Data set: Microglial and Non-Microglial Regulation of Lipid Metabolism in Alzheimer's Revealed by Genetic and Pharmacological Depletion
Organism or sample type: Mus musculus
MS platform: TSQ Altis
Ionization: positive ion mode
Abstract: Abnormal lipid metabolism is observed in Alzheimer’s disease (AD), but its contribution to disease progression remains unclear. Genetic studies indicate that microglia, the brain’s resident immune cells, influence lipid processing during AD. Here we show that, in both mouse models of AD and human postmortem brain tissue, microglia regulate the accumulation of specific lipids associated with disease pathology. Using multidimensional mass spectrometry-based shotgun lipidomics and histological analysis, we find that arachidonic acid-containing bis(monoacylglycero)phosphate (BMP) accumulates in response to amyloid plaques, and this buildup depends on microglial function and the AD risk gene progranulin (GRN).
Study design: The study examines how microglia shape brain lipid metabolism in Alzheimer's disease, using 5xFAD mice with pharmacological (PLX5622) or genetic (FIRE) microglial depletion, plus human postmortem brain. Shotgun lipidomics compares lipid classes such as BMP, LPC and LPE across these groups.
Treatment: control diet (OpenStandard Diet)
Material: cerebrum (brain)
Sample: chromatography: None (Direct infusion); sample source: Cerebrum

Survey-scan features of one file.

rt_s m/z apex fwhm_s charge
601 997.4 2.5e5 139 -
601 988.5 2.4e5 143 -
601 951.1 2.4e5 152 -
601 984.3 2.4e5 129 -
601 954.7 2.2e5 159 -
601 662.9 2.2e5 153 -
601 974.8 2.1e5 137 -
601 557.2 1.9e5 172 -
722 720.0 2.6e5 139 -
722 882.9 2.4e5 134 -
722 617.1 2.2e5 134 -
722 996.8 2.2e5 155 -
722 913.3 1.6e5 125 -
723 635.0 2.5e5 145 -
723 948.7 2.3e5 140 -
723 875.8 2.3e5 132 -
723 642.9 2.2e5 6 -
723 635.9 2.0e5 145 -
723 584.1 1.6e5 5 -
724 714.6 2.6e5 334 -
724 943.2 2.4e5 147 -
724 956.8 2.3e5 128 -
724 975.7 2.3e5 131 -
724 954.0 1.9e5 8 -
724 941.0 1.8e5 131 -
725 962.9 2.4e5 9 1
725 982.6 2.3e5 38 -
725 992.6 2.2e5 5 -
725 942.5 2.2e5 126 -
725 953.2 1.8e5 4 -
725 980.0 1.7e5 129 -
725 706.2 1.4e5 9 -
726 923.9 2.6e5 155 -
726 643.7 2.3e5 46 -
726 920.4 2.2e5 144 -
726 638.9 2.1e5 125 -
726 644.5 1.9e5 172 -
726 627.8 1.9e5 9 -
726 562.5 1.7e5 7 -
726 665.8 1.6e5 6 -
726 577.9 1.4e5 5 -
726 636.7 1.4e5 6 -
727 883.9 2.3e5 128 -
727 957.7 2.2e5 131 -
727 589.6 2.2e5 7 -
727 617.6 2.1e5 137 -
727 989.1 2.1e5 8 -
727 955.9 2.1e5 20 -
727 994.8 2.0e5 135 -
727 991.5 1.9e5 130 -
728 720.4 2.6e5 149 -
728 887.3 2.5e5 25 -
728 937.9 2.2e5 141 -
728 952.7 2.2e5 160 -
728 967.0 2.0e5 16 -
729 865.0 2.6e5 129 -
729 603.2 2.6e5 5 -
729 945.6 2.4e5 16 1
729 638.4 2.4e5 330 -
729 978.5 2.2e5 29 -
729 591.0 2.1e5 7 -
729 672.1 1.8e5 14 -
729 556.8 1.6e5 12 -
730 890.7 2.5e5 142 -
730 907.1 1.9e5 6 -
731 648.7 2.4e5 11 -
731 938.3 2.3e5 15 -
731 986.6 2.2e5 21 -
732 974.2 2.5e5 29 -
732 890.1 2.5e5 16 -
732 917.1 2.4e5 8 -
732 671.3 2.1e5 154 -
732 950.1 2.0e5 16 -
733 976.7 2.5e5 8 -
733 947.4 2.1e5 137 -
733 556.0 1.7e5 14 -
734 620.4 2.3e5 144 -
734 882.0 2.3e5 14 -
734 544.1 1.4e5 7 -
735 664.5 1.8e5 14 -
735 585.8 1.3e5 14 -
736 910.4 2.5e5 139 -
736 980.8 2.3e5 35 -
736 666.5 2.2e5 151 -
736 583.6 2.2e5 9 -
736 559.8 2.2e5 12 -
736 957.1 2.1e5 40 -
736 561.6 1.3e5 9 -
736 577.7 1.2e5 8 -
737 993.6 2.2e5 26 -
737 618.3 2.1e5 27 -
737 539.0 2.0e5 18 -
737 927.4 2.0e5 27 -
737 636.5 1.7e5 12 -
738 966.5 2.4e5 143 -
738 998.9 2.0e5 7 -
740 934.9 2.3e5 23 1
740 959.0 2.1e5 152 -
740 962.1 2.0e5 22 -
740 702.3 1.6e5 12 -
740 511.9 1.6e5 15 -
740 586.5 1.5e5 17 -
741 940.1 2.5e5 43 -
741 986.1 2.2e5 20 -
741 606.4 2.1e5 179 -
741 546.1 2.0e5 8 -
741 981.2 1.9e5 7 -
742 891.1 2.5e5 7 -
742 962.6 2.5e5 181 -
742 919.4 2.4e5 20 -
742 628.3 2.3e5 169 -
742 875.9 2.2e5 23 -
742 957.5 2.0e5 8 -
742 988.9 2.0e5 9 -
742 589.7 2.0e5 8 -
742 556.5 1.3e5 8 -
743 964.3 2.5e5 9 -
743 650.5 2.3e5 36 -
743 904.0 2.2e5 17 -
743 979.2 2.2e5 32 -
743 576.8 1.8e5 7 -
743 555.6 1.4e5 9 -
744 591.1 2.3e5 11 -
744 588.9 2.1e5 23 -
744 953.2 1.9e5 8 -
744 955.6 1.9e5 12 -
744 606.2 1.8e5 15 -
744 984.2 1.8e5 9 -
744 585.6 1.5e5 6 -
745 971.5 2.5e5 154 -
745 983.7 2.4e5 204 -
745 923.1 2.3e5 34 -
745 612.1 1.6e5 9 -
746 624.9 2.5e5 20 -
746 719.1 2.4e5 9 -
746 998.9 2.4e5 6 -
746 976.1 2.3e5 21 -
746 640.9 2.1e5 7 -
746 544.4 1.9e5 147 -
746 642.2 1.8e5 9 -
746 908.0 1.5e5 7 -
746 647.0 1.5e5 12 -
746 520.0 1.5e5 10 -
747 889.1 2.5e5 14 -
747 948.7 2.3e5 28 -
747 560.3 2.3e5 211 -
747 880.0 2.2e5 9 -
747 651.8 2.1e5 7 -
747 590.0 2.0e5 11 -
748 898.9 2.6e5 8 -
748 995.3 2.5e5 29 -
748 559.9 2.4e5 18 -
748 637.7 2.4e5 10 -
748 638.3 2.4e5 41 -
748 617.7 2.1e5 7 -
748 614.5 1.8e5 23 -
749 939.2 2.4e5 33 -
749 952.9 2.3e5 8 -
749 658.5 2.3e5 180 -
749 585.3 2.1e5 161 -
749 556.1 1.5e5 9 -
750 991.7 2.5e5 42 -
750 881.2 2.5e5 10 -
750 649.8 2.2e5 18 -
750 951.4 2.1e5 9 -
750 592.7 2.1e5 18 -
750 993.3 2.0e5 15 -
750 520.3 1.7e5 29 -
751 663.4 2.4e5 197 -
751 609.7 1.7e5 10 -
752 879.2 2.2e5 16 -
752 512.4 2.2e5 31 -
752 639.8 2.1e5 7 -
752 961.7 2.0e5 6 -
752 540.3 1.5e5 50 -
753 871.0 2.5e5 7 -
753 911.5 2.5e5 17 -
753 637.0 2.4e5 7 -
753 941.3 2.4e5 20 -
753 959.4 1.9e5 22 -
753 562.4 1.5e5 21 -
753 672.5 1.3e5 8 -
754 657.2 2.5e5 21 -
754 925.2 2.5e5 21 -
754 869.1 2.4e5 22 -
754 994.8 2.3e5 13 -
755 985.0 2.4e5 41 -
755 639.0 2.4e5 13 -
755 990.3 2.4e5 31 -
755 983.8 2.3e5 22 -
755 919.0 2.0e5 11 -
755 534.3 1.9e5 40 -
756 944.7 2.5e5 5 1
756 657.6 2.4e5 20 -
756 647.9 2.1e5 11 -
756 648.9 2.0e5 18 -
756 665.4 2.0e5 13 -
756 656.1 1.3e5 7 -
757 911.1 2.4e5 21 -
757 656.4 2.2e5 171 -
757 936.5 2.2e5 14 -
758 858.2 2.5e5 5 -
758 999.0 2.4e5 16 -
758 975.4 2.1e5 39 -
758 929.2 1.9e5 16 -
758 630.2 1.9e5 9 -
759 955.5 2.0e5 19 -
759 582.8 1.9e5 13 -
759 951.1 1.8e5 5 -
759 650.8 1.5e5 12 -
759 981.9 1.4e5 11 -
760 960.1 2.5e5 27 -
760 977.3 2.4e5 19 -
760 646.0 2.3e5 8 -
760 958.1 2.1e5 18 -
760 574.8 1.4e5 8 -
761 617.5 2.5e5 22 -
761 573.0 2.4e5 14 -
761 947.6 2.3e5 35 -
761 907.1 1.9e5 8 -
761 582.4 1.7e5 35 -
762 949.5 2.6e5 46 -
762 640.9 1.8e5 11 -
763 926.9 2.5e5 37 -
763 616.4 2.4e5 48 -
763 665.2 1.9e5 14 -
764 714.1 2.2e5 8 -
764 606.0 1.5e5 7 -
765 715.0 2.5e5 12 -
766 661.7 2.5e5 31 -
766 585.4 2.2e5 15 -
766 501.6 1.6e5 11 -
767 541.0 2.3e5 14 -
767 663.8 2.1e5 48 -
767 544.7 1.9e5 6 -
768 919.6 2.4e5 31 -
768 571.9 2.2e5 9 -
768 597.8 2.1e5 18 -
768 662.0 2.0e5 15 -
768 996.1 2.0e5 16 -
768 649.8 1.8e5 9 -
769 920.1 2.1e5 18 -
769 702.9 1.9e5 10 -
769 868.0 1.9e5 8 -
769 658.5 1.9e5 8 -
770 545.0 2.4e5 9 -
770 702.2 2.2e5 6 -
770 685.7 1.8e5 12 -
770 581.9 1.5e5 9 -
771 962.6 2.3e5 13 -
771 871.3 2.1e5 9 -
771 606.6 1.9e5 22 -
771 584.0 1.6e5 7 -
772 988.0 2.5e5 42 -
772 944.1 2.1e5 9 -
773 702.5 2.4e5 55 -
773 655.9 1.8e5 6 -
774 618.9 2.2e5 7 -
774 984.1 1.9e5 7 -
777 977.1 2.4e5 11 -
